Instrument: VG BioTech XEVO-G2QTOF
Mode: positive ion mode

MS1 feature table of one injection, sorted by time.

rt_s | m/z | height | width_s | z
222 | 89.510 | 2.0e2 | 4 | -
222 | 935.269 | 1.9e2 | 5 | -
223 | 455.126 | 2.9e2 | 3 | -
225 | 387.200 | 1.6e2 | 6 | -
225 | 506.110 | 1.2e2 | 5 | -
226 | 355.107 | 2.9e2 | 3 | -
226 | 154.989 | 1.8e2 | 9 | -
227 | 517.134 | 3.1e2 | 6 | -
227 | 137.098 | 2.7e2 | 4 | -
228 | 934.268 | 3.7e2 | 8 | -
228 | 549.174 | 1.5e2 | 4 | -
228 | 572.274 | 1.3e2 | 4 | -
228 | 378.060 | 1.2e2 | 7 | -
228 | 165.056 | 3.8e2 | 3 | -
228 | 128.947 | 3.0e2 | 9 | -
228 | 164.070 | 2.5e2 | 3 | -
228 | 135.115 | 1.6e2 | 6 | -
229 | 164.045 | 2.0e2 | 4 | -
229 | 359.171 | 4.0e2 | 4 | -
230 | 113.965 | 1.8e2 | 4 | -
230 | 918.259 | 1.7e2 | 6 | -
230 | 932.264 | 3.8e2 | 4 | -
230 | 159.964 | 1.5e2 | 6 | -
230 | 453.336 | 1.4e2 | 3 | -
231 | 651.232 | 4.1e2 | 2 | -
231 | 284.130 | 1.7e2 | 4 | -
231 | 111.081 | 1.3e2 | 7 | -
231 | 263.096 | 2.7e2 | 5 | -
231 | 110.024 | 2.1e2 | 4 | -
231 | 182.988 | 1.9e2 | 4 | -
232 | 137.094 | 2.3e2 | 7 | -
232 | 325.068 | 2.1e2 | 5 | -
232 | 355.104 | 2.0e2 | 7 | -
232 | 181.125 | 1.6e2 | 3 | -
232 | 572.263 | 1.3e2 | 3 | -
233 | 517.140 | 3.6e2 | 4 | -
233 | 154.990 | 2.4e2 | 6 | -
233 | 155.108 | 2.0e2 | 5 | -
233 | 369.119 | 1.4e2 | 4 | -
233 | 933.210 | 1.4e2 | 4 | -
233 | 123.080 | 1.2e2 | 3 | -
234 | 632.216 | 3.0e2 | 3 | -
234 | 649.233 | 1.8e2 | 4 | -
234 | 460.186 | 1.8e2 | 3 | -
234 | 184.985 | 1.5e2 | 3 | -
234 | 179.107 | 1.3e2 | 6 | -
234 | 148.061 | 1.3e2 | 7 | -
235 | 343.083 | 4.0e2 | 3 | -
235 | 535.136 | 2.7e2 | 5 | -
235 | 511.188 | 2.3e2 | 4 | -
235 | 182.985 | 2.3e2 | 4 | -
235 | 171.996 | 2.0e2 | 5 | -
235 | 293.101 | 1.2e2 | 8 | -
235 | 563.163 | 3.1e2 | 3 | -
235 | 535.147 | 2.9e2 | 5 | -
235 | 301.035 | 1.8e2 | 3 | -
235 | 156.965 | 1.6e2 | 3 | -
235 | 141.093 | 1.6e2 | 12 | -
235 | 581.195 | 1.5e2 | 4 | -
235 | 932.229 | 1.3e2 | 4 | -
236 | 314.141 | 4.1e2 | 4 | 1
236 | 581.158 | 3.1e2 | 4 | -
236 | 449.106 | 2.2e2 | 4 | -
236 | 609.155 | 2.1e2 | 2 | -
236 | 533.127 | 1.6e2 | 4 | -
237 | 483.199 | 2.4e2 | 1 | -
237 | 483.218 | 1.4e2 | 2 | -
237 | 391.157 | 1.2e2 | 2 | -
237 | 613.163 | 3.6e2 | 4 | -
237 | 581.175 | 2.5e2 | 3 | 1
237 | 533.259 | 1.9e2 | 2 | -
238 | 149.930 | 1.5e2 | 6 | -
238 | 974.267 | 1.3e2 | 2 | -
238 | 209.146 | 1.9e2 | 2 | -
238 | 223.135 | 1.3e2 | 2 | -
238 | 188.957 | 1.3e2 | 4 | -
238 | 154.990 | 2.3e2 | 3 | -
238 | 111.022 | 3.3e2 | 2 | -
238 | 182.989 | 1.6e2 | 2 | -
238 | 147.930 | 1.4e2 | 5 | -
238 | 253.140 | 1.3e2 | 2 | -
239 | 342.220 | 2.1e2 | 2 | -
239 | 102.013 | 1.8e2 | 1 | -
239 | 130.049 | 1.4e2 | 3 | -
239 | 947.277 | 1.2e2 | 2 | -
239 | 186.955 | 3.5e2 | 2 | -
239 | 133.101 | 2.7e2 | 3 | -
239 | 227.128 | 1.6e2 | 6 | -
239 | 303.056 | 2.3e2 | 2 | -
239 | 199.992 | 2.1e2 | 2 | -
239 | 916.236 | 1.9e2 | 2 | -
239 | 627.175 | 1.8e2 | 2 | -
239 | 139.111 | 1.5e2 | 3 | -
239 | 169.085 | 1.3e2 | 2 | -
239 | 141.088 | 1.3e2 | 2 | -
239 | 387.198 | 1.3e2 | 2 | -
239 | 163.138 | 1.9e2 | 1 | -
239 | 111.080 | 1.8e2 | 2 | -
239 | 183.141 | 1.2e2 | 3 | -
239 | 141.958 | 2.5e2 | 2 | -
239 | 419.163 | 2.0e2 | 1 | -
239 | 149.097 | 1.9e2 | 2 | -
239 | 252.088 | 1.5e2 | 2 | -
239 | 113.962 | 1.4e2 | 3 | -
239 | 974.235 | 1.3e2 | 3 | -
240 | 112.017 | 2.7e2 | 20 | -
240 | 612.170 | 2.6e2 | 1 | -
240 | 650.220 | 2.0e2 | 2 | -
240 | 341.065 | 1.5e2 | 1 | -
240 | 974.253 | 1.4e2 | 2 | -
240 | 139.989 | 1.2e2 | 3 | -
240 | 191.144 | 1.9e2 | 2 | -
240 | 239.128 | 1.3e2 | 2 | -
240 | 182.987 | 3.2e2 | 2 | -
240 | 611.155 | 2.8e2 | 4 | -
240 | 533.130 | 1.8e2 | 2 | -
240 | 836.302 | 1.7e2 | 4 | -
240 | 503.190 | 1.5e2 | 2 | -
240 | 836.269 | 1.4e2 | 4 | -
240 | 110.022 | 3.2e2 | 1 | -
240 | 355.109 | 2.0e2 | 2 | -
240 | 837.303 | 1.6e2 | 4 | -
240 | 582.163 | 1.5e2 | 1 | -
240 | 123.080 | 1.3e2 | 4 | -
240 | 227.166 | 1.3e2 | 5 | -
241 | 206.085 | 3.6e2 | 4 | -
241 | 308.089 | 1.6e2 | 1 | -
241 | 836.313 | 3.5e2 | 1 | -
241 | 209.152 | 4.2e2 | 4 | -
241 | 581.163 | 3.4e2 | 4 | -
241 | 251.178 | 2.1e2 | 2 | -
241 | 182.961 | 1.2e2 | 4 | -
241 | 836.285 | 2.7e2 | 5 | -
241 | 98.985 | 1.8e2 | 2 | -
241 | 155.107 | 1.3e2 | 6 | -
241 | 650.231 | 1.3e2 | 4 | -
241 | 219.106 | 2.4e2 | 3 | -
241 | 112.019 | 2.1e2 | 3 | -
241 | 125.096 | 1.4e2 | 3 | -
243 | 182.983 | 2.7e2 | 4 | -
243 | 916.892 | 2.7e2 | 4 | 2
243 | 154.991 | 2.4e2 | 4 | -
243 | 202.951 | 2.0e2 | 5 | -
243 | 111.985 | 1.4e2 | 5 | -
243 | 147.041 | 1.2e2 | 3 | -
243 | 186.957 | 3.7e2 | 3 | -
243 | 139.111 | 1.3e2 | 7 | -
244 | 181.124 | 2.4e2 | 6 | -
244 | 611.769 | 1.4e2 | 4 | -
244 | 147.932 | 1.3e2 | 4 | -
244 | 733.721 | 4.1e2 | 3 | -
244 | 733.910 | 2.8e2 | 4 | -
244 | 917.157 | 2.7e2 | 6 | -
244 | 733.526 | 1.4e2 | 4 | -
244 | 777.239 | 1.2e2 | 3 | -
245 | 289.071 | 4.1e2 | 3 | -
245 | 169.979 | 3.4e2 | 3 | -
245 | 398.000 | 1.9e2 | 5 | -
245 | 183.099 | 1.6e2 | 10 | -
245 | 156.964 | 1.5e2 | 5 | -
245 | 519.009 | 1.2e2 | 5 | -
246 | 272.542 | 2.5e2 | 4 | -
246 | 141.958 | 1.9e2 | 8 | -
246 | 137.095 | 1.9e2 | 5 | -
246 | 182.989 | 1.7e2 | 4 | -
246 | 139.990 | 1.6e2 | 5 | -
246 | 464.098 | 1.2e2 | 5 | -
247 | 191.142 | 3.6e2 | 4 | -
247 | 544.050 | 1.5e2 | 4 | -
247 | 608.281 | 1.2e2 | 3 | -
247 | 898.205 | 1.8e2 | 4 | -
249 | 221.155 | 1.6e2 | 4 | -
249 | 90.504 | 1.2e2 | 10 | -
249 | 292.158 | 3.0e2 | 3 | -
250 | 175.146 | 2.5e2 | 4 | -
252 | 821.309 | 1.9e2 | 3 | -
252 | 821.279 | 1.8e2 | 5 | -
252 | 163.060 | 2.0e2 | 9 | -
252 | 821.291 | 2.0e2 | 5 | -
252 | 839.295 | 1.8e2 | 4 | -
252 | 155.105 | 1.6e2 | 8 | -
253 | 479.739 | 3.1e2 | 2 | -
253 | 613.205 | 2.6e2 | 3 | -
253 | 163.112 | 1.8e2 | 4 | -
253 | 595.174 | 2.6e2 | 2 | -
253 | 125.097 | 1.7e2 | 4 | -
253 | 565.199 | 1.6e2 | 3 | -
253 | 169.980 | 2.4e2 | 4 | -
253 | 834.252 | 2.0e2 | 3 | -
253 | 921.496 | 1.2e2 | 2 | -
253 | 211.135 | 1.5e2 | 2 | -
253 | 89.507 | 1.4e2 | 6 | -
254 | 287.050 | 2.2e2 | 2 | -
254 | 480.245 | 2.1e2 | 2 | -
254 | 757.440 | 2.0e2 | 4 | -
254 | 625.156 | 1.9e2 | 3 | -
254 | 113.963 | 1.8e2 | 5 | -
254 | 141.962 | 1.6e2 | 3 | -
254 | 355.100 | 1.4e2 | 8 | -
254 | 137.986 | 1.2e2 | 6 | -
254 | 465.098 | 2.6e2 | 8 | -
255 | 301.035 | 3.3e2 | 2 | -
255 | 169.974 | 2.8e2 | 4 | -
255 | 550.102 | 2.0e2 | 3 | -
255 | 102.012 | 1.3e2 | 10 | -
255 | 435.156 | 2.9e2 | 5 | -
255 | 149.931 | 1.7e2 | 14 | -
255 | 171.148 | 1.7e2 | 7 | -
255 | 195.138 | 1.2e2 | 8 | -
256 | 239.092 | 3.3e2 | 3 | -
256 | 129.053 | 1.9e2 | 3 | -
257 | 109.101 | 2.8e2 | 6 | -
257 | 199.989 | 2.1e2 | 16 | -
257 | 223.136 | 1.3e2 | 7 | -
258 | 255.157 | 2.3e2 | 13 | -
258 | 197.115 | 2.2e2 | 8 | -
258 | 199.985 | 2.1e2 | 8 | -
258 | 547.222 | 2.0e2 | 4 | -
260 | 650.233 | 2.2e2 | 8 | -
260 | 202.951 | 1.9e2 | 13 | -
260 | 159.964 | 1.8e2 | 9 | -
261 | 129.017 | 1.4e2 | 9 | -
261 | 163.042 | 3.6e2 | 7 | -
261 | 141.091 | 2.7e2 | 12 | -
261 | 171.990 | 2.7e2 | 13 | -
261 | 648.212 | 1.8e2 | 5 | -
261 | 416.260 | 1.5e2 | 10 | -
261 | 225.149 | 1.2e2 | 8 | -
262 | 757.444 | 2.7e2 | 8 | -
262 | 390.742 | 1.3e2 | 4 | -
263 | 390.729 | 3.5e2 | 3 | -
263 | 627.169 | 3.1e2 | 3 | -
263 | 85.029 | 2.4e2 | 4 | -
263 | 149.132 | 1.8e2 | 7 | -
263 | 181.123 | 1.5e2 | 9 | -
263 | 188.963 | 1.4e2 | 3 | -
263 | 595.371 | 1.2e2 | 9 | -
264 | 169.977 | 4.1e2 | 7 | -
264 | 141.094 | 3.3e2 | 7 | -
264 | 139.988 | 1.6e2 | 24 | -
265 | 223.988 | 1.4e2 | 15 | -
265 | 416.353 | 1.2e2 | 7 | -
266 | 728.463 | 2.3e2 | 5 | -
268 | 169.982 | 2.8e2 | 7 | -
268 | 163.062 | 2.8e2 | 9 | -
268 | 485.703 | 2.0e2 | 6 | -
268 | 109.101 | 1.3e2 | 14 | -
269 | 145.050 | 3.0e2 | 14 | -
269 | 171.994 | 2.5e2 | 8 | -
269 | 97.029 | 1.4e2 | 8 | -
270 | 609.164 | 4.2e2 | 7 | -
270 | 127.038 | 2.7e2 | 11 | -
270 | 85.029 | 1.9e2 | 11 | -
270 | 153.128 | 1.2e2 | 12 | -
271 | 724.467 | 2.4e2 | 11 | -
272 | 637.249 | 2.8e2 | 4 | -
272 | 149.131 | 2.5e2 | 7 | -
272 | 141.091 | 1.3e2 | 7 | -
273 | 406.188 | 3.9e2 | 7 | -
273 | 487.195 | 1.8e2 | 6 | -
273 | 211.127 | 1.2e2 | 7 | -
276 | 112.016 | 1.9e2 | 9 | -
276 | 163.033 | 1.7e2 | 9 | -
276 | 678.245 | 4.1e2 | 5 | -
276 | 917.458 | 3.5e2 | 2 | -
276 | 163.038 | 2.1e2 | 6 | -
276 | 835.266 | 1.7e2 | 7 | -
276 | 251.159 | 1.4e2 | 2 | -
277 | 678.235 | 3.1e2 | 2 | -
277 | 835.281 | 2.1e2 | 5 | -
277 | 418.369 | 4.0e2 | 7 | -
277 | 872.522 | 3.6e2 | 2 | -
277 | 236.140 | 2.2e2 | 3 | -
277 | 627.371 | 1.6e2 | 2 | -
277 | 918.494 | 1.7e2 | 1 | -
277 | 154.994 | 1.4e2 | 6 | -
278 | 158.001 | 3.4e2 | 6 | -
278 | 199.987 | 2.2e2 | 2 | -
278 | 139.112 | 1.4e2 | 2 | -
278 | 207.137 | 1.3e2 | 3 | -
278 | 625.163 | 3.5e2 | 3 | -
278 | 119.085 | 2.4e2 | 4 | -
278 | 130.011 | 1.7e2 | 2 | -
278 | 143.106 | 1.4e2 | 10 | -
278 | 199.991 | 1.3e2 | 12 | -
278 | 202.951 | 1.9e2 | 2 | -
279 | 112.018 | 3.5e2 | 26 | -
279 | 183.142 | 1.5e2 | 4 | -
279 | 777.251 | 3.6e2 | 5 | 1
279 | 171.993 | 2.5e2 | 4 | -
279 | 635.217 | 1.3e2 | 3 | -
280 | 554.261 | 3.0e2 | 4 | 1
280 | 650.246 | 2.8e2 | 5 | -
280 | 651.237 | 2.7e2 | 3 | -
280 | 278.135 | 2.2e2 | 3 | -
280 | 509.182 | 2.2e2 | 4 | -
280 | 593.183 | 1.9e2 | 3 | -
280 | 156.966 | 1.3e2 | 10 | -
280 | 449.097 | 2.6e2 | 4 | -
280 | 277.635 | 2.5e2 | 3 | -
280 | 590.279 | 2.3e2 | 5 | -
280 | 554.249 | 2.3e2 | 3 | -
280 | 479.232 | 1.9e2 | 4 | -
280 | 593.168 | 1.8e2 | 4 | -
280 | 726.472 | 1.7e2 | 6 | -
280 | 147.933 | 1.5e2 | 4 | -
281 | 169.983 | 1.9e2 | 3 | -
281 | 195.137 | 1.7e2 | 11 | -
282 | 191.143 | 4.2e2 | 4 | -
282 | 918.509 | 2.9e2 | 2 | -
282 | 145.050 | 2.5e2 | 2 | -
282 | 742.454 | 2.3e2 | 4 | -
282 | 217.122 | 2.1e2 | 3 | -
282 | 581.428 | 2.0e2 | 3 | -
282 | 418.365 | 2.7e2 | 1 | -
282 | 742.469 | 2.7e2 | 5 | 1
282 | 279.095 | 1.4e2 | 5 | -
282 | 141.961 | 1.7e2 | 5 | -
283 | 99.081 | 2.8e2 | 4 | -
283 | 415.315 | 2.2e2 | 4 | -
283 | 197.122 | 1.6e2 | 6 | -
283 | 661.250 | 1.5e2 | 4 | -
283 | 149.931 | 1.5e2 | 6 | -
283 | 535.217 | 2.9e2 | 4 | -
283 | 663.245 | 2.9e2 | 3 | -
283 | 433.330 | 2.4e2 | 4 | -
283 | 547.202 | 1.6e2 | 8 | -
283 | 173.158 | 1.6e2 | 3 | -
283 | 171.102 | 1.5e2 | 3 | -
283 | 742.495 | 1.4e2 | 4 | -
283 | 585.236 | 1.4e2 | 4 | -
283 | 609.160 | 1.2e2 | 3 | -
284 | 184.985 | 2.2e2 | 8 | -
284 | 816.274 | 1.4e2 | 4 | -
284 | 574.279 | 1.4e2 | 5 | -
285 | 143.037 | 2.2e2 | 2 | -
285 | 457.202 | 1.9e2 | 4 | -
285 | 143.103 | 1.3e2 | 6 | -
285 | 171.148 | 1.3e2 | 3 | -
285 | 566.213 | 2.7e2 | 3 | 1
285 | 171.995 | 2.2e2 | 1 | -
285 | 223.990 | 1.4e2 | 2 | -
285 | 110.020 | 4.2e2 | 12 | -
285 | 128.951 | 3.4e2 | 6 | -
285 | 130.008 | 2.5e2 | 5 | -
285 | 181.123 | 1.6e2 | 2 | -
286 | 163.039 | 3.7e2 | 6 | -
286 | 527.189 | 1.9e2 | 5 | -
286 | 143.108 | 1.6e2 | 4 | -
286 | 919.489 | 4.1e2 | 2 | -
286 | 209.155 | 2.6e2 | 6 | -
286 | 611.182 | 2.3e2 | 2 | 1
286 | 643.173 | 2.0e2 | 3 | -
286 | 631.223 | 2.0e2 | 3 | -
286 | 920.508 | 1.9e2 | 5 | -
286 | 190.957 | 1.6e2 | 3 | -
286 | 141.983 | 1.3e2 | 3 | -
286 | 820.298 | 1.3e2 | 1 | -
286 | 125.096 | 2.5e2 | 3 | -
286 | 209.152 | 2.5e2 | 2 | -
286 | 692.246 | 1.7e2 | 2 | -
286 | 133.104 | 1.6e2 | 3 | -
286 | 594.385 | 1.3e2 | 3 | -
286 | 596.383 | 2.4e2 | 4 | -
286 | 607.147 | 1.5e2 | 5 | -
286 | 593.170 | 1.4e2 | 4 | -
286 | 611.164 | 1.3e2 | 2 | -
286 | 89.508 | 1.3e2 | 6 | -
286 | 560.389 | 1.3e2 | 3 | -
287 | 449.109 | 2.0e2 | 2 | -
287 | 89.505 | 1.6e2 | 6 | -
287 | 147.931 | 1.5e2 | 5 | -
287 | 544.219 | 2.0e2 | 3 | -
287 | 593.148 | 1.3e2 | 4 | -
287 | 195.994 | 1.2e2 | 4 | -
288 | 588.256 | 3.1e2 | 2 | -
288 | 572.260 | 2.6e2 | 4 | -
288 | 634.224 | 2.4e2 | 2 | 1
288 | 211.118 | 2.1e2 | 3 | -
288 | 359.149 | 1.6e2 | 4 | -
288 | 544.210 | 2.0e2 | 4 | -
288 | 237.146 | 1.7e2 | 4 | -
288 | 513.214 | 1.4e2 | 4 | -
288 | 571.246 | 1.2e2 | 3 | -
288 | 590.277 | 2.0e2 | 7 | -
288 | 777.239 | 1.9e2 | 3 | -
288 | 111.983 | 1.7e2 | 7 | -
288 | 431.322 | 1.7e2 | 3 | -
288 | 203.622 | 1.3e2 | 1 | -
289 | 661.247 | 3.0e2 | 4 | -
289 | 158.007 | 2.7e2 | 4 | -
289 | 625.149 | 1.7e2 | 3 | -
289 | 199.985 | 1.6e2 | 4 | -
289 | 130.011 | 1.3e2 | 3 | -
290 | 761.279 | 3.4e2 | 4 | 1
290 | 528.191 | 2.0e2 | 5 | -
290 | 591.287 | 1.6e2 | 2 | -
290 | 171.149 | 1.5e2 | 2 | -
290 | 595.363 | 1.2e2 | 1 | -
290 | 203.121 | 2.3e2 | 3 | -
